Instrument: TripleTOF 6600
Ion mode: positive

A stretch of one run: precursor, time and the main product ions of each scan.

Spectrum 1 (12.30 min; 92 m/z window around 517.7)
367.795	56
371.794	253
372.790	60
404.787	97
439.799	119
441.797	999
442.797	350
443.796	280
444.797	62
445.794	875
446.792	275
447.788	147
449.785	280
450.787	99
458.825	55
459.809	153
463.801	146
467.799	56
482.824	192
483.826	56
484.819	63
486.818	143

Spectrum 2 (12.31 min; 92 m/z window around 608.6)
355.063	774
441.800	524
442.801	498
445.783	381
460.729	374
484.730	480
493.689	360
497.727	472
516.680	411
517.696	369
521.692	341
521.724	399
530.757	373
531.645	359
548.748	409
556.696	368
569.414	446
569.612	401
573.664	492
574.316	999
575.325	732
591.386	470

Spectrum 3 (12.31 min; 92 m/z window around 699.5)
288.917	625
392.807	535
500.766	659
537.750	568
538.689	569
558.697	869
560.749	958
569.134	526
571.631	557
574.668	999
580.575	620
587.645	713
593.688	538
598.569	959
606.663	755
609.715	636
615.574	973
631.613	555
635.606	587
638.721	558
644.558	560
656.608	628

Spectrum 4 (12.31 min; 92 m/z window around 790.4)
566.804	517
594.667	689
596.674	531
603.565	534
608.613	536
621.108	487
640.659	715
650.107	554
652.677	999
653.054	500
653.740	500
659.660	502
660.613	865
668.719	674
671.620	507
684.592	568
686.596	569
699.497	776
709.757	695
712.562	783
718.743	524
738.588	590

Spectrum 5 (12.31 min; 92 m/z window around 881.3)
627.779	519
654.630	736
692.668	484
693.500	788
698.600	912
704.559	550
706.617	673
708.679	643
729.533	559
736.531	999
747.555	755
751.522	568
755.559	632
759.625	571
760.521	508
762.541	572
773.688	512
776.196	481
776.573	513
790.647	518
853.405	538
922.005	559

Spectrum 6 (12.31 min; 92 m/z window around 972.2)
595.735	518
644.565	647
651.578	578
679.563	517
682.576	739
718.628	607
757.526	623
762.610	625
779.486	711
783.693	634
785.541	714
797.563	999
806.532	964
810.457	564
813.523	969
819.524	608
836.714	737
841.447	657
842.631	657
858.510	580
901.463	595
911.451	854

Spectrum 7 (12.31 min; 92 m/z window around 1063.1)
676.552	339
706.622	325
761.564	495
813.472	511
843.426	355
844.991	379
852.467	999
858.401	382
865.617	383
867.504	480
883.569	339
884.845	291
885.541	485
905.697	392
912.454	246
915.489	296
920.653	741
930.434	398
933.449	249
964.391	253
965.300	253
989.461	256

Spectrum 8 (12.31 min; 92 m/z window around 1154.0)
813.499	579
818.644	498
822.580	999
828.379	752
838.478	630
862.597	597
905.564	786
909.500	525
917.513	527
922.433	529
936.412	711
952.424	940
957.317	539
962.356	630
979.340	454
981.620	455
990.458	731
997.384	458
998.298	550
998.505	963
1003.378	643
1029.438	605

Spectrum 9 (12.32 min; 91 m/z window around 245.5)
149.021	550
182.957	350
190.940	149
205.082	363
207.029	200
208.941	142
214.917	170
215.122	205
217.102	410
221.150	163
223.060	727
223.985	438
230.888	135
239.085	341
267.061	148
269.955	999
271.182	176
271.953	888
273.164	221
273.948	238
279.155	476
281.048	290

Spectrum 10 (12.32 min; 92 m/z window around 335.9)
258.858	103
272.875	94
281.048	999
282.049	238
283.048	165
297.079	712
298.080	206
299.068	280
300.866	131
301.137	640
302.138	88
308.085	124
309.199	85
313.902	201
333.197	101
335.215	134
351.209	88
354.931	86
358.885	140
360.884	141
362.884	82
371.099	93

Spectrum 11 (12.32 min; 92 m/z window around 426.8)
149.021	197
214.912	217
341.018	327
359.796	218
371.788	582
385.812	193
393.295	347
404.790	232
413.263	189
413.802	249
421.326	255
425.214	217
429.082	245
430.884	215
441.797	722
442.795	332
443.802	257
445.117	203
445.790	550
447.786	208
449.787	999
450.785	209

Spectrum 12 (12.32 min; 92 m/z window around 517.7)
369.799	55
371.791	242
372.793	64
404.787	123
439.800	136
441.796	999
442.797	383
443.798	320
444.799	74
445.791	845
446.791	235
447.789	105
449.786	348
450.793	78
453.783	51
459.807	184
460.812	73
461.805	64
463.801	128
482.825	178
483.824	69
486.817	132

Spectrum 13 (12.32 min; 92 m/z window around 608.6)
355.068	197
442.793	121
443.791	146
450.720	91
455.811	92
482.713	101
493.811	95
526.734	167
533.624	118
536.742	141
543.688	108
545.744	123
547.762	116
549.670	162
554.713	113
558.706	97
569.404	216
573.743	103
574.319	999
575.320	370
584.697	144
613.178	123

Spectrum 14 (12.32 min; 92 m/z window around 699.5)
445.812	588
480.721	529
550.658	523
562.735	485
568.684	487
577.623	446
591.646	768
593.651	611
597.652	726
597.761	999
600.733	546
601.628	456
608.587	481
612.645	506
613.612	460
626.634	442
630.756	467
634.636	491
637.648	446
642.711	494
663.664	574
665.641	647

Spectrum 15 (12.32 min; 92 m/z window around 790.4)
504.644	483
514.749	488
533.729	496
599.669	474
606.118	476
614.667	533
614.693	559
631.617	999
633.595	649
641.591	572
655.629	495
663.653	498
680.612	617
683.589	562
688.825	507
692.585	509
701.510	569
708.653	629
713.675	775
726.615	579
735.527	524
964.491	500

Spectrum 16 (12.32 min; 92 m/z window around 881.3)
288.925	587
613.600	489
615.618	490
628.744	619
653.607	473
679.530	579
684.500	581
690.671	908
706.593	656
719.588	629
720.578	464
728.551	999
732.768	601
733.525	601
740.562	604
742.537	672
748.518	506
752.609	711
773.620	549
780.423	517
828.654	710
844.524	645

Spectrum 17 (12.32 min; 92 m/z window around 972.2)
622.628	999
640.683	477
643.667	538
719.489	505
746.641	450
749.595	484
774.524	721
774.656	590
778.459	526
778.602	526
782.477	461
788.540	529
788.595	529
795.653	598
805.545	668
816.633	471
821.538	540
825.588	474
826.629	474
831.429	509
869.383	625
870.663	521

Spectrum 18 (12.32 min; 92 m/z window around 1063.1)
686.657	663
714.476	846
767.520	701
798.615	805
805.671	808
810.488	811
823.507	999
833.526	731
835.549	823
858.930	696
862.427	651
871.497	654
875.556	843
879.614	751
880.581	658
884.517	941
885.466	659
893.592	710
899.580	854
917.458	767
961.486	785
972.574	790

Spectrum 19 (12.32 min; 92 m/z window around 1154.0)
740.468	601
836.602	568
851.580	645
854.721	646
855.573	575
880.523	583
881.452	948
891.550	586
892.647	734
894.398	551
901.518	553
907.378	592
925.368	560
946.482	906
950.377	605
952.493	455
960.345	457
966.389	534
974.454	460
979.439	999
1033.392	592
1058.435	719

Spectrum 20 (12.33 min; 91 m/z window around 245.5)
149.020	237
182.959	314
190.938	137
205.083	178
207.028	185
208.941	126
214.914	190
215.122	95
217.104	188
223.061	357
223.986	352
239.086	231
240.911	88
267.061	99
267.169	88
269.955	999
271.185	103
271.952	868
273.165	91
273.950	188
279.159	223
281.049	212

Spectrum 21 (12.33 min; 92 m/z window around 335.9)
258.863	108
272.875	112
281.048	999
282.048	309
283.046	224
297.081	596
298.082	187
299.067	276
300.873	89
301.138	587
302.141	91
308.086	103
309.203	70
313.904	183
333.200	84
335.215	74
351.213	75
355.068	137
358.887	108
360.885	199
362.881	93
371.099	127

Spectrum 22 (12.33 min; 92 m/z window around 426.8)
214.914	236
255.192	209
318.787	241
363.791	247
369.815	209
371.790	407
383.218	224
388.284	251
393.295	363
399.346	210
404.789	277
413.803	281
421.326	230
432.880	233
441.798	939
442.796	391
445.793	543
447.801	325
449.787	999
450.790	233
458.807	241
467.802	317

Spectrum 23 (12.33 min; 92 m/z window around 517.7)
369.805	52
371.793	253
372.792	72
404.788	102
439.806	131
441.799	999
442.798	440
443.800	289
444.798	67
445.792	838
446.792	299
447.793	100
449.788	312
450.791	66
459.808	184
460.813	59
461.810	66
463.803	98
482.825	142
483.827	80
484.826	62
486.818	117

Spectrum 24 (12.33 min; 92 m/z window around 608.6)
214.914	73
355.066	136
471.873	65
483.842	70
484.722	140
485.713	68
486.720	68
496.724	71
524.699	64
537.658	65
539.670	65
560.689	64
564.728	80
574.318	999
574.711	112
575.326	361
576.325	126
595.640	78
600.707	73
610.173	71
615.128	67
621.354	64

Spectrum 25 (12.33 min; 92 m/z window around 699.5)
429.079	987
482.754	562
516.795	687
523.675	585
527.717	908
528.722	722
553.730	711
557.712	659
568.676	665
569.672	999
579.232	559
581.717	589
582.665	814
584.648	619
590.760	819
593.768	595
596.600	597
599.653	626
603.689	743
629.688	642
651.683	712
1193.470	723

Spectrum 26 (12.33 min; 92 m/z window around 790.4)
526.695	645
571.139	550
581.642	616
587.650	991
620.701	573
654.669	686
679.565	999
679.652	599
680.648	633
688.643	603
692.472	605
698.620	709
699.588	608
700.658	609
706.439	611
714.529	819
716.704	616
717.607	547
719.540	548
728.581	620
737.621	555
740.557	765

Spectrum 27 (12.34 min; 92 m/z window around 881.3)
529.646	553
570.699	638
641.570	677
651.569	614
659.728	618
667.691	621
691.701	667
696.628	635
704.583	567
709.544	996
713.763	999
719.617	645
720.671	645
726.594	792
742.531	582
746.571	584
747.575	803
748.622	694
751.487	879
761.682	663
809.382	684
838.508	619

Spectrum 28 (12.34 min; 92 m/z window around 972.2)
645.546	478
705.550	999
707.681	534
734.552	476
760.570	484
765.506	416
774.590	628
776.480	629
776.547	419
781.640	631
796.379	495
799.517	425
799.734	496
803.645	427
806.492	499
807.504	819
817.427	430
838.625	436
840.439	872
841.469	509
858.506	514
897.533	901

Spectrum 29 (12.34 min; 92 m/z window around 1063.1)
288.925	459
611.263	523
780.525	525
782.500	592
789.990	594
802.577	599
803.533	999
808.519	835
816.525	503
837.398	544
838.547	612
846.386	615
850.540	548
854.504	481
857.605	826
863.467	828
880.406	558
890.563	631
902.543	635
907.445	637
949.435	507
967.415	548

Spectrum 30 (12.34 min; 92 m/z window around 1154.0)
827.362	318
856.438	377
860.457	378
860.542	999
872.593	435
875.547	436
885.596	329
887.502	548
893.456	385
895.477	386
915.387	334
917.457	446
922.537	391
925.489	392
927.418	589
931.489	337
940.331	339
940.479	423
943.484	396
979.377	403
1026.333	531
1083.313	303

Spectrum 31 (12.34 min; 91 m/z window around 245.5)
141.956	105
149.020	307
182.958	360
190.938	137
205.082	176
207.031	174
208.940	115
214.913	173
217.102	223
219.896	105
223.060	440
223.986	336
230.887	122
239.087	193
240.912	109
267.171	104
269.954	999
271.185	110
271.953	861
273.952	175
279.156	273
281.048	207

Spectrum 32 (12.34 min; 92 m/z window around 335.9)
258.859	100
272.876	99
281.047	999
282.048	276
283.045	162
297.079	666
298.079	212
299.063	206
300.871	92
301.137	522
302.141	115
308.086	105
313.901	125
333.199	114
335.216	88
351.208	75
355.067	90
358.886	111
360.882	157
362.885	71
371.096	73
371.313	73

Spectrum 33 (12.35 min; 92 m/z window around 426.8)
214.914	333
320.917	260
371.789	476
386.824	235
393.298	387
399.346	361
404.789	444
413.260	282
421.323	292
425.205	358
430.886	306
432.881	290
439.806	241
441.799	999
442.800	420
443.798	364
444.803	248
445.790	936
446.796	345
447.787	340
449.785	957
463.797	274

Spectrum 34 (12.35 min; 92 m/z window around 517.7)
359.791	44
371.791	224
372.793	61
404.789	104
439.802	153
441.798	999
442.798	338
443.796	298
444.800	51
445.792	797
446.793	264
447.793	137
449.787	375
450.788	76
459.808	173
460.806	55
461.806	56
463.800	154
467.800	54
482.822	205
483.821	74
486.822	135

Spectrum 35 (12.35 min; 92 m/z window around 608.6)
152.142	58
355.061	82
442.796	48
454.695	76
464.707	47
470.749	53
482.691	46
485.721	66
500.240	51
503.698	55
515.677	50
519.647	55
526.724	48
544.737	53
554.632	50
560.766	54
562.745	63
566.706	50
572.511	47
574.320	999
575.322	290
593.685	51

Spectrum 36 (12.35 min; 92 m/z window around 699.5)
508.658	964
539.750	927
558.629	775
571.695	886
584.667	999
587.780	760
594.589	903
602.736	699
603.328	700
608.673	843
613.655	847
614.615	777
617.713	920
618.739	709
619.571	993
619.674	674
626.738	713
633.678	789
659.608	988
660.636	769
663.667	918
666.743	809

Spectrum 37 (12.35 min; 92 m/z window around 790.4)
573.759	470
592.767	456
603.674	614
612.641	574
614.688	442
626.670	469
634.621	876
635.612	450
638.625	496
640.747	655
645.648	679
649.703	727
677.544	418
682.518	466
682.607	419
684.607	560
697.555	424
704.539	426
708.619	759
711.606	999
712.669	809
724.610	576

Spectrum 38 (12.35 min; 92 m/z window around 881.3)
288.924	718
583.741	612
625.649	634
638.755	640
674.515	987
696.480	706
708.564	787
720.694	605
722.532	681
724.557	606
730.516	685
735.656	687
740.575	613
741.525	614
742.550	614
744.538	999
748.607	925
753.601	619
754.615	696
773.561	783
810.670	721
843.590	736

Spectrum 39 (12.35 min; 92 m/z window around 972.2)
695.538	654
717.551	664
720.629	999
736.510	673
741.586	751
742.547	676
767.461	764
775.471	614
781.515	925
783.465	617
796.517	700
813.641	629
819.493	631
826.483	634
832.625	716
837.395	638
838.640	639
847.441	602
868.622	731
902.375	745
931.447	673
959.613	598

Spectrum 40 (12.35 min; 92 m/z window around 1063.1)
730.624	751
762.677	767
768.580	866
790.642	732
807.622	690
814.509	743
820.544	746
821.480	796
828.509	999
838.409	703
838.544	754
845.539	807
853.559	913
863.454	816
876.389	668
886.536	930
893.674	622
909.553	785
921.417	790
932.592	636
960.448	968
1008.493	827

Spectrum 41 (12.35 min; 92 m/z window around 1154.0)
720.518	490
758.583	431
852.557	838
854.476	420
855.413	839
866.570	691
867.544	999
903.451	588
919.512	791
928.476	636
930.454	478
930.697	478
934.547	479
940.431	880
960.429	566
967.392	487
976.751	734
978.401	490
1045.770	422
1046.465	422
1065.479	596
1077.475	428

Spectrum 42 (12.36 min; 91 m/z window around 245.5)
149.020	198
181.022	106
182.959	359
190.938	145
205.082	129
207.030	117
208.940	128
214.914	222
215.123	97
217.103	169
219.894	96
223.061	292
223.987	279
230.887	118
238.911	99
239.086	171
240.912	113
269.955	999
271.953	933
273.949	194
279.157	218
281.047	179

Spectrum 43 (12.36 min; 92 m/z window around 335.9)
258.861	121
272.875	90
281.047	999
282.046	295
283.045	154
297.079	671
298.079	168
299.064	271
300.867	84
301.137	539
302.140	91
308.085	113
309.199	74
313.900	196
335.214	111
341.899	79
351.212	93
354.925	68
355.065	106
358.884	127
360.882	165
362.884	92

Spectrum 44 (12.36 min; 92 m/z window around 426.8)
214.913	356
367.798	339
369.803	270
371.790	616
388.851	266
392.818	345
393.293	448
398.826	263
399.346	294
404.789	318
413.797	285
414.805	280
417.806	350
430.879	302
439.802	277
441.798	696
442.799	658
443.793	342
445.115	348
445.797	461
446.799	295
449.788	999

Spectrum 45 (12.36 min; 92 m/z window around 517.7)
367.799	67
369.798	60
371.794	294
372.793	70
404.791	107
439.803	156
441.800	999
442.800	368
443.797	239
444.804	75
445.792	808
446.795	257
447.792	133
449.785	296
450.789	84
459.807	137
460.812	83
461.806	52
463.805	93
482.824	136
483.821	58
486.818	85

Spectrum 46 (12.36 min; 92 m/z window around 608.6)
288.917	53
355.066	193
356.066	64
416.877	55
453.750	68
454.724	56
477.709	55
480.720	61
484.724	55
486.716	60
505.737	56
509.687	52
517.728	59
524.672	62
530.759	60
544.741	56
558.737	64
574.319	999
575.317	374
576.316	75
595.657	54
615.145	55

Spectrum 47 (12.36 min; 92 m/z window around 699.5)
214.920	520
491.706	541
519.720	557
554.732	522
561.686	999
564.748	527
566.773	555
573.643	664
587.659	645
593.674	703
597.640	759
604.658	791
605.741	546
609.612	520
614.682	495
629.674	501
633.623	670
634.717	727
646.761	508
649.611	594
654.662	511
680.713	579

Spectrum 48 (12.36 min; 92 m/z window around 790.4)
544.772	526
569.643	468
587.677	618
595.656	575
606.638	459
609.675	654
619.006	439
636.539	445
648.610	999
650.695	550
657.072	452
661.619	504
662.635	454
668.646	456
669.572	507
686.577	719
687.586	617
690.629	516
694.654	569
699.807	467
703.593	728
719.666	473

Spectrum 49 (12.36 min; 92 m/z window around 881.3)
635.601	766
639.643	668
644.704	604
652.659	843
653.614	676
654.646	541
655.604	609
683.570	621
710.585	634
720.517	638
725.574	854
729.646	999
730.075	642
743.591	576
754.647	653
757.615	581
759.667	910
763.465	730
770.552	660
790.509	780
796.595	559
827.431	608

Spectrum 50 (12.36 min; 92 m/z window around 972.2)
670.556	558
686.629	784
692.597	504
711.624	990
729.572	517
737.546	520
737.635	585
749.954	524
762.594	727
763.628	595
773.484	666
782.594	670
784.449	670
822.464	961
828.572	999
834.698	553
842.419	486
854.530	559
856.793	560
858.553	561
881.631	569
889.427	642

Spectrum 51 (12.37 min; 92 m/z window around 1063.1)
756.553	422
774.623	480
790.412	485
795.529	487
817.139	548
835.717	443
838.484	999
845.409	390
847.572	446
851.584	448
857.406	337
858.391	337
863.443	507
867.471	423
873.481	340
875.450	454
886.554	342
894.666	573
901.482	633
902.678	432
908.403	606
941.474	470

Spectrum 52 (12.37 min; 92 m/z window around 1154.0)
788.475	605
820.541	493
822.585	906
831.457	579
850.656	754
875.379	510
883.567	683
893.404	515
919.425	783
920.487	610
924.470	873
940.537	528
952.655	665
954.335	710
955.472	621
962.376	668
967.367	625
1000.375	999
1008.447	820
1057.617	654
1087.329	473
1135.234	484

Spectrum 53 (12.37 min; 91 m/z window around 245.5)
137.962	102
149.021	334
182.959	369
190.939	128
205.083	205
207.028	220
208.943	121
214.913	189
215.123	127
217.103	220
223.060	413
223.985	328
238.912	158
239.087	251
240.909	110
269.955	956
271.185	126
271.953	999
273.952	169
275.886	105
279.156	323
281.048	229

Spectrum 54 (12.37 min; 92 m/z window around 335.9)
258.861	76
272.875	79
281.047	999
282.051	260
283.046	195
297.080	689
298.079	220
299.069	256
300.868	88
301.138	659
302.141	115
308.086	84
313.905	175
333.200	109
335.217	117
349.191	72
351.208	106
355.065	131
358.888	117
360.885	141
371.097	78
371.312	79

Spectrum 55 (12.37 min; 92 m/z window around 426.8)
255.193	206
341.010	218
371.792	431
385.229	215
393.293	368
399.346	347
403.228	220
404.790	387
421.319	363
430.880	236
432.880	280
439.808	252
441.798	770
442.798	291
443.796	205
445.793	608
447.797	250
449.788	999
450.781	218
453.777	220
463.805	210
467.793	281

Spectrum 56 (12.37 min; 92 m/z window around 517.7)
367.797	63
371.792	270
372.792	69
404.789	107
439.804	146
441.796	999
442.796	394
443.798	292
444.799	60
445.790	864
446.792	270
447.792	128
449.786	320
450.787	70
453.778	52
459.808	149
460.809	97
463.802	161
467.799	61
482.820	143
483.819	54
486.820	111

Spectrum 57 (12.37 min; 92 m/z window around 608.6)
281.047	125
355.067	292
356.071	116
442.793	110
468.738	113
474.830	126
482.697	123
484.724	123
487.711	124
488.735	186
500.753	134
500.834	109
507.656	122
510.810	114
523.704	137
542.775	117
548.732	118
565.654	111
574.316	999
575.298	107
575.328	263
610.174	129

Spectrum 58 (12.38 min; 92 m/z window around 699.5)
288.920	522
467.801	664
502.792	556
550.690	693
554.255	556
562.692	533
568.713	620
580.688	797
582.656	799
595.747	519
597.658	549
597.677	520
599.659	607
600.741	550
607.688	582
610.701	818
611.064	526
618.587	999
618.741	705
619.155	588
638.648	538
691.142	559

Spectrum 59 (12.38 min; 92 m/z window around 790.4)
600.656	485
611.660	489
617.666	546
622.566	521
628.691	661
639.698	500
640.698	835
643.682	474
658.635	649
660.588	621
664.595	510
666.662	511
670.561	512
677.620	515
681.640	517
684.681	834
713.687	529
714.573	999
718.588	589
723.576	473
723.626	473
748.731	481

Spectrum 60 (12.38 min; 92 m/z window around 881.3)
619.631	595
639.584	483
653.651	489
693.540	503
699.641	632
710.542	733
714.564	735
723.536	514
730.541	484
738.637	584
741.631	520
752.576	524
754.710	525
760.617	659
771.622	531
773.540	598
774.580	599
776.598	999
778.656	534
795.596	505
815.523	546
853.377	489
